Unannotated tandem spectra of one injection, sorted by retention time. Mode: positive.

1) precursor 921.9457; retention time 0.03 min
301.970: 0.44
464.891: 0.36
602.056: 0.33
622.046: 0.76
644.013: 1.00
693.581: 0.40
757.980: 0.43
867.540: 0.38

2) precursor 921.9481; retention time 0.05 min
333.843: 0.28
413.934: 0.27
474.895: 0.37
541.768: 0.39
622.024: 1.00
626.385: 0.33
677.985: 0.28
722.746: 0.28
790.133: 0.28
826.898: 0.31
836.539: 0.27

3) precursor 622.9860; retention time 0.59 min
289.943: 0.06
331.954: 0.10
351.960: 0.08
393.969: 0.20
413.976: 0.14
415.971: 0.12
455.987: 0.21
457.983: 0.08
475.995: 0.23
477.990: 0.38
478.988: 0.07
540.005: 1.00
541.010: 0.12
558.017: 0.35

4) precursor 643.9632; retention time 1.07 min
264.974: 0.41
332.863: 0.49
343.908: 0.45
359.898: 0.45
363.785: 0.42
583.019: 0.55
602.025: 1.00
617.958: 0.45

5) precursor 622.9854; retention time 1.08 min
269.934: 0.06
289.942: 0.07
331.952: 0.14
351.957: 0.11
393.970: 0.24
413.975: 0.16
415.973: 0.14
455.986: 0.21
457.981: 0.07
475.991: 0.21
477.988: 0.42
540.005: 1.00
541.007: 0.13
558.017: 0.37

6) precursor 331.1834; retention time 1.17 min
118.086: 0.84
126.101: 0.02
127.063: 0.03
127.088: 0.03
130.047: 0.03
149.055: 0.03
155.081: 0.65
156.082: 0.06
172.106: 0.03
197.101: 0.12
203.940: 0.02
205.858: 0.02
214.128: 1.00
215.131: 0.04

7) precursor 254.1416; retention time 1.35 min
98.061: 0.05
110.071: 0.01
122.096: 0.03
125.070: 0.12
154.073: 0.02
166.134: 0.03
167.118: 0.26
168.119: 0.05
194.127: 0.15
195.111: 1.00
196.115: 0.10
197.123: 0.03
212.135: 0.01
220.115: 0.02

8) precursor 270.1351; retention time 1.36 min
110.070: 0.04
123.052: 0.03
141.065: 0.09
144.064: 0.03
164.114: 0.03
165.102: 0.17
166.105: 0.06
183.109: 0.11
192.112: 0.05
210.124: 0.10
211.071: 0.04
211.107: 1.00
212.110: 0.07
253.131: 0.05

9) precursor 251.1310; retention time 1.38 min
95.065: 0.09
110.072: 1.00
111.071: 0.15
121.040: 0.10
167.117: 0.10
167.923: 0.08
178.133: 0.62
193.105: 0.10
194.945: 0.15
195.113: 0.39
202.964: 0.08
223.150: 0.17
234.122: 0.19
235.119: 0.08

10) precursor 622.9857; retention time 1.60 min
287.948: 0.06
331.953: 0.11
351.958: 0.08
373.964: 0.05
393.970: 0.19
413.976: 0.14
415.972: 0.12
455.986: 0.17
457.985: 0.06
475.992: 0.21
477.989: 0.38
540.006: 1.00
541.008: 0.10
558.015: 0.32

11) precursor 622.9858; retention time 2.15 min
289.940: 0.07
290.923: 0.06
331.954: 0.12
351.959: 0.09
393.967: 0.23
413.977: 0.15
415.971: 0.16
455.987: 0.19
457.981: 0.07
475.994: 0.21
477.988: 0.32
540.005: 1.00
541.008: 0.14
558.016: 0.29

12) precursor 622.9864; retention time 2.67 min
289.943: 0.07
331.954: 0.12
351.959: 0.08
393.970: 0.21
413.977: 0.13
415.972: 0.14
455.986: 0.19
457.979: 0.06
475.994: 0.23
477.990: 0.41
478.989: 0.07
540.006: 1.00
541.007: 0.13
558.015: 0.31

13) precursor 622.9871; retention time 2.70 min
289.941: 0.06
331.955: 0.11
351.962: 0.08
393.971: 0.21
395.966: 0.06
413.976: 0.15
415.972: 0.14
455.990: 0.18
457.986: 0.06
475.994: 0.23
477.989: 0.36
540.007: 1.00
541.009: 0.14
558.018: 0.30

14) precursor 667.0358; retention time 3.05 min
335.847: 0.03
393.952: 0.03
396.937: 0.03
413.983: 0.03
455.972: 0.04
475.989: 0.04
491.859: 0.03
499.694: 0.04
531.794: 0.04
540.007: 0.12
621.933: 0.08
622.034: 1.00
623.036: 0.12
624.045: 0.04

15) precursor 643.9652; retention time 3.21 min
249.039: 0.58
310.025: 0.49
448.733: 0.59
482.910: 0.50
486.967: 0.53
572.271: 0.74
602.019: 1.00

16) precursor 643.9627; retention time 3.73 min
300.974: 0.89
462.783: 0.97
471.289: 0.61
549.888: 1.00

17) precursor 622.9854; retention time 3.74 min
269.934: 0.05
289.939: 0.06
331.953: 0.12
351.964: 0.08
393.971: 0.16
413.974: 0.14
415.975: 0.11
455.988: 0.16
457.982: 0.06
475.996: 0.18
477.991: 0.40
540.009: 1.00
541.010: 0.14
558.020: 0.35

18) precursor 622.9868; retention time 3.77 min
289.945: 0.05
331.958: 0.10
351.960: 0.08
353.954: 0.05
393.975: 0.23
413.980: 0.13
415.976: 0.12
455.988: 0.20
457.983: 0.06
475.995: 0.21
477.991: 0.37
540.009: 1.00
541.012: 0.11
558.019: 0.36

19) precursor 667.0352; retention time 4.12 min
320.897: 0.02
353.959: 0.02
362.198: 0.02
393.970: 0.03
395.955: 0.03
413.969: 0.03
420.928: 0.03
421.797: 0.02
476.001: 0.03
477.990: 0.05
540.006: 0.11
622.034: 1.00
623.031: 0.15
624.033: 0.02

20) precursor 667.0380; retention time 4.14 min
228.117: 0.02
310.959: 0.02
354.933: 0.02
393.979: 0.02
415.987: 0.02
455.979: 0.02
477.974: 0.02
496.031: 0.03
540.002: 0.13
541.831: 0.02
557.998: 0.03
558.750: 0.02
622.022: 1.00
623.023: 0.11

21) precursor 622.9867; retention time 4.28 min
289.944: 0.06
331.952: 0.14
351.961: 0.11
353.953: 0.05
393.970: 0.21
413.975: 0.14
415.972: 0.13
455.987: 0.19
457.985: 0.05
475.993: 0.20
477.988: 0.40
540.005: 1.00
541.007: 0.12
558.018: 0.31

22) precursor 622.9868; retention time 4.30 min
289.943: 0.07
331.951: 0.11
351.957: 0.08
373.962: 0.05
393.969: 0.22
413.975: 0.12
415.971: 0.12
455.987: 0.20
475.991: 0.19
477.989: 0.40
540.005: 1.00
541.008: 0.11
558.016: 0.34
559.017: 0.05

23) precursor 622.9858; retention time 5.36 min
289.944: 0.05
331.953: 0.12
351.960: 0.09
393.968: 0.20
395.963: 0.05
413.976: 0.14
415.972: 0.15
455.987: 0.20
457.981: 0.06
475.992: 0.24
477.989: 0.37
540.006: 1.00
541.010: 0.11
558.017: 0.31

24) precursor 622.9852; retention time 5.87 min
289.939: 0.07
331.949: 0.11
351.956: 0.06
393.963: 0.22
413.969: 0.14
415.967: 0.12
455.983: 0.20
457.973: 0.08
475.990: 0.19
477.987: 0.35
540.000: 1.00
541.007: 0.11
558.011: 0.33

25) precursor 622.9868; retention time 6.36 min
289.945: 0.07
331.954: 0.15
351.958: 0.08
393.971: 0.23
413.978: 0.13
415.973: 0.13
455.988: 0.17
457.980: 0.06
475.993: 0.23
477.990: 0.42
540.006: 1.00
541.008: 0.12
558.018: 0.32
559.021: 0.05

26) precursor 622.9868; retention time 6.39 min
289.944: 0.07
331.951: 0.13
351.959: 0.08
393.969: 0.21
413.979: 0.12
415.972: 0.15
455.987: 0.20
457.985: 0.09
475.993: 0.24
477.988: 0.37
478.988: 0.06
540.005: 1.00
541.008: 0.14
558.016: 0.36

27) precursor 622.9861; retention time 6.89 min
269.939: 0.07
289.943: 0.07
331.953: 0.10
351.959: 0.09
393.970: 0.22
413.979: 0.13
415.973: 0.11
455.988: 0.17
457.985: 0.06
475.993: 0.22
477.989: 0.40
540.006: 1.00
541.012: 0.10
558.019: 0.30

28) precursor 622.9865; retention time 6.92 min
269.936: 0.07
289.943: 0.09
291.938: 0.06
331.953: 0.15
351.960: 0.08
393.970: 0.20
413.975: 0.13
415.973: 0.15
455.988: 0.22
475.993: 0.28
477.990: 0.39
540.005: 1.00
541.008: 0.16
558.017: 0.34

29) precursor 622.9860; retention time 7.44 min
287.948: 0.06
289.943: 0.08
331.953: 0.12
351.961: 0.09
393.970: 0.24
413.977: 0.14
415.971: 0.15
455.989: 0.20
457.981: 0.06
475.992: 0.21
477.989: 0.37
540.006: 1.00
541.008: 0.12
558.016: 0.33

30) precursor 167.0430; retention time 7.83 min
115.006: 0.08
120.083: 0.18
130.021: 0.09
133.013: 0.31
135.013: 0.09
149.050: 0.07
150.046: 0.07
151.024: 1.00
152.957: 0.06
153.003: 0.08
153.025: 0.08

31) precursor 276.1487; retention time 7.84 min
175.087: 0.41
208.902: 0.16
222.953: 0.27
224.939: 0.21
240.964: 0.66
241.967: 0.24
242.942: 0.21
244.920: 0.17
258.973: 1.00
259.143: 0.26
259.974: 0.47
260.954: 0.60
261.956: 0.21
262.933: 0.57

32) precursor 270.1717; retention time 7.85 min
98.061: 0.12
113.035: 0.03
138.126: 0.04
141.101: 0.09
166.123: 0.09
182.163: 0.03
183.148: 0.52
184.151: 0.10
210.159: 0.04
211.143: 1.00
212.144: 0.15
225.164: 0.06
253.161: 0.04
258.969: 0.04

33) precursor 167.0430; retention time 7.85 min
95.964: 0.05
103.057: 0.05
115.030: 0.07
124.972: 0.06
125.959: 0.08
131.010: 0.08
133.013: 0.39
134.018: 0.12
151.022: 1.00
152.022: 0.16
153.016: 0.06
156.997: 0.08

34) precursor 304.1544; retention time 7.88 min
98.061: 0.12
120.082: 0.14
121.087: 0.05
172.112: 0.06
175.088: 0.19
200.107: 0.21
217.131: 0.44
218.142: 0.11
219.140: 0.05
228.909: 0.03
244.143: 0.06
245.128: 1.00
246.131: 0.21
287.157: 0.08

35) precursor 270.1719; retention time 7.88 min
98.062: 0.25
110.060: 0.09
138.124: 0.12
141.104: 0.08
165.061: 0.07
166.124: 0.08
169.079: 0.09
183.148: 0.53
184.155: 0.11
211.143: 1.00
212.149: 0.19
226.145: 0.13
238.966: 0.13
256.979: 0.12

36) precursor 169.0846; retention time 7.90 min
96.999: 0.11
98.055: 0.16
104.978: 0.11
114.996: 0.09
125.085: 0.07
133.013: 0.26
137.053: 0.08
141.101: 0.08
143.123: 0.09
149.043: 0.08
151.022: 1.00
153.015: 0.12
156.074: 0.10
167.052: 0.26

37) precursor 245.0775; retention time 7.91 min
112.969: 0.05
121.081: 0.04
125.067: 0.27
125.105: 0.04
181.096: 1.00
182.100: 0.13
185.880: 0.05
204.028: 0.04
209.020: 0.08
211.002: 0.05
227.033: 0.23
228.040: 0.10
229.013: 0.05
229.049: 0.04

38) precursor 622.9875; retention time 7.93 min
289.942: 0.08
331.952: 0.11
351.958: 0.10
393.970: 0.22
413.977: 0.14
415.973: 0.17
455.985: 0.20
457.982: 0.07
475.993: 0.25
477.988: 0.35
478.987: 0.06
540.005: 1.00
541.008: 0.13
558.016: 0.35

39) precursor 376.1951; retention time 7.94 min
111.095: 0.20
121.061: 0.17
151.076: 0.31
168.109: 0.14
175.113: 0.15
178.079: 0.15
201.127: 0.28
209.127: 1.00
226.050: 0.14
226.151: 0.54
229.141: 0.25
238.154: 0.15
251.066: 0.16
330.217: 0.75

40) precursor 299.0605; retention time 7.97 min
111.097: 0.13
119.033: 0.07
119.087: 0.08
136.062: 1.00
137.069: 0.10
142.084: 0.10
144.073: 0.09
152.087: 0.09
175.976: 0.09
201.129: 0.11
255.186: 0.07
258.977: 0.14
260.961: 0.13
283.045: 0.07

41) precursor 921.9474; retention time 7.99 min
218.072: 0.55
287.898: 0.64
301.107: 0.83
367.192: 0.53
413.951: 0.70
416.210: 0.63
432.216: 0.54
592.619: 0.77
610.845: 0.58
622.020: 0.56
622.190: 0.55
644.006: 1.00
678.985: 0.52
774.916: 0.53

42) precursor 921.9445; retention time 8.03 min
138.057: 0.75
296.073: 0.81
305.134: 0.75
453.959: 0.82
473.963: 0.70
536.261: 0.73
587.159: 0.75
673.110: 0.75
680.228: 0.69
692.297: 0.89
734.479: 0.69
742.735: 0.85
901.354: 1.00
908.019: 0.86

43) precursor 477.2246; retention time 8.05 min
110.074: 0.07
163.108: 0.08
191.106: 0.06
237.112: 0.10
294.165: 0.28
295.171: 0.08
386.203: 0.13
414.199: 0.13
418.181: 0.07
419.189: 0.08
432.203: 1.00
433.208: 0.24
459.247: 0.09
475.240: 0.11

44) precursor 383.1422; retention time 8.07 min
107.016: 0.13
110.092: 0.14
149.060: 0.18
166.072: 0.17
175.068: 0.14
231.113: 0.14
235.119: 0.34
258.122: 1.00
259.122: 0.23
284.090: 0.14
310.157: 0.41
311.148: 0.14
314.112: 0.20
355.170: 0.13

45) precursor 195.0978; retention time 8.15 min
97.875: 0.04
98.060: 1.00
100.929: 0.03
107.050: 0.06
108.053: 0.03
117.956: 0.03
123.092: 0.04
124.115: 0.04
128.048: 0.10
135.046: 0.18
146.060: 0.40
147.067: 0.03
150.955: 0.03
176.972: 0.07

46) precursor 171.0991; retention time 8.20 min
116.056: 0.06
134.995: 0.08
142.069: 0.05
142.118: 0.05
164.022: 0.06
167.059: 0.04
168.067: 0.11
169.039: 0.06
169.076: 1.00

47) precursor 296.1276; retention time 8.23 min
110.080: 0.06
123.044: 0.27
137.060: 0.19
140.070: 0.07
144.077: 0.10
165.053: 1.00
180.845: 0.06
188.057: 0.06
195.040: 0.06
201.912: 0.07
215.901: 0.06
226.892: 0.07
241.038: 0.06
254.968: 0.09

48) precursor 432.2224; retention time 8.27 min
137.071: 0.64
169.091: 0.14
182.130: 1.00
182.162: 0.12
201.137: 0.19
202.145: 0.13
221.161: 0.22
249.157: 0.50
260.139: 0.12
294.215: 0.27
387.197: 0.34
388.164: 0.12
388.198: 0.16
416.226: 0.12

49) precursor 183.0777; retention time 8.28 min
113.061: 0.04
115.053: 1.00
116.058: 0.17
128.063: 0.04
140.049: 0.11
141.061: 0.05
142.064: 0.30
156.077: 0.05
166.068: 0.04
167.058: 0.08
168.067: 0.50
181.077: 0.05

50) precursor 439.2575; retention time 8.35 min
98.063: 0.09
144.081: 0.09
153.051: 0.11
173.136: 0.09
183.148: 0.25
184.154: 0.21
195.110: 0.10
211.148: 0.19
229.151: 1.00
230.159: 0.22
302.968: 0.09
326.205: 0.75
327.201: 0.12
437.233: 0.26

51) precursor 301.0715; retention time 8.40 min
95.051: 0.13
104.062: 0.09
119.050: 0.14
120.052: 0.10
123.044: 0.46
124.046: 0.10
127.051: 0.09
137.044: 1.00
137.130: 0.09
147.044: 0.27
166.945: 0.07
226.895: 0.06
254.124: 0.06
255.083: 0.09

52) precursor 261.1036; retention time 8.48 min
107.049: 0.05
114.054: 0.06
120.080: 1.00
121.080: 0.11
146.062: 0.05
153.068: 0.07
158.096: 0.06
160.112: 0.24
170.067: 0.36
170.096: 0.38
171.070: 0.06
187.123: 0.35
215.118: 0.20
233.130: 0.09

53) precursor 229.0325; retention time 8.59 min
107.048: 0.13
123.062: 0.06
125.073: 0.17
145.048: 0.06
147.047: 0.05
152.093: 0.05
154.106: 0.08
181.095: 1.00
182.099: 0.12
202.965: 0.10
209.020: 0.06
212.946: 0.08
213.008: 0.10
227.031: 0.12

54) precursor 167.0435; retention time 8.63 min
97.079: 0.17
115.004: 0.13
123.046: 0.17
124.052: 0.15
132.990: 0.12
133.015: 0.79
139.123: 0.10
148.045: 0.14
149.053: 0.15
151.021: 1.00
152.025: 0.18
156.965: 0.13

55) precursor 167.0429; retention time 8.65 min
133.015: 0.26
134.012: 0.11
149.038: 0.10
151.024: 1.00
156.994: 0.09

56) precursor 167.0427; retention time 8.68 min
115.000: 0.24
117.000: 0.17
122.090: 0.14
125.086: 0.11
133.013: 0.29
134.017: 0.14
134.090: 0.12
149.044: 0.30
149.105: 0.10
151.025: 1.00
151.057: 0.21
153.018: 0.19

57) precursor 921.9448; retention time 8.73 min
233.124: 1.00
293.174: 0.24
451.991: 0.21
479.086: 0.21
516.820: 0.23
534.065: 0.27
609.711: 0.26
622.021: 0.24
630.683: 0.21
633.418: 0.23
637.091: 0.22
651.174: 0.22
750.969: 0.23
783.278: 0.24

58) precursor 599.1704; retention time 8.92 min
129.101: 0.02
257.129: 0.02
279.091: 0.02
301.072: 0.32
302.073: 0.05
319.221: 0.03
321.130: 1.00
322.046: 0.02
322.134: 0.21
323.051: 0.09
323.137: 0.02
324.230: 0.03
371.063: 0.02
393.046: 0.02

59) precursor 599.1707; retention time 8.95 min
218.072: 0.04
301.073: 0.79
301.142: 0.03
302.078: 0.11
303.074: 0.06
307.084: 0.03
321.130: 1.00
322.134: 0.14
323.142: 0.09
425.117: 0.04
426.034: 0.04
427.168: 0.04
508.772: 0.04
512.239: 0.06

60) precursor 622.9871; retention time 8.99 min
289.944: 0.07
331.952: 0.14
351.960: 0.11
393.970: 0.23
413.978: 0.15
415.971: 0.16
455.986: 0.20
457.985: 0.06
475.992: 0.21
477.989: 0.35
540.006: 1.00
541.010: 0.12
558.017: 0.28
559.017: 0.06

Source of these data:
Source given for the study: Colostethus panamansis
MS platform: maXis
Sample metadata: medium: R2A broth; setting: dorsal skin; extract: ethyl acetate
Project: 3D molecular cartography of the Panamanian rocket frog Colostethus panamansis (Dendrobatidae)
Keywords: Colostethus panamansis, 3D molecular cartography, skin-associated bacteria
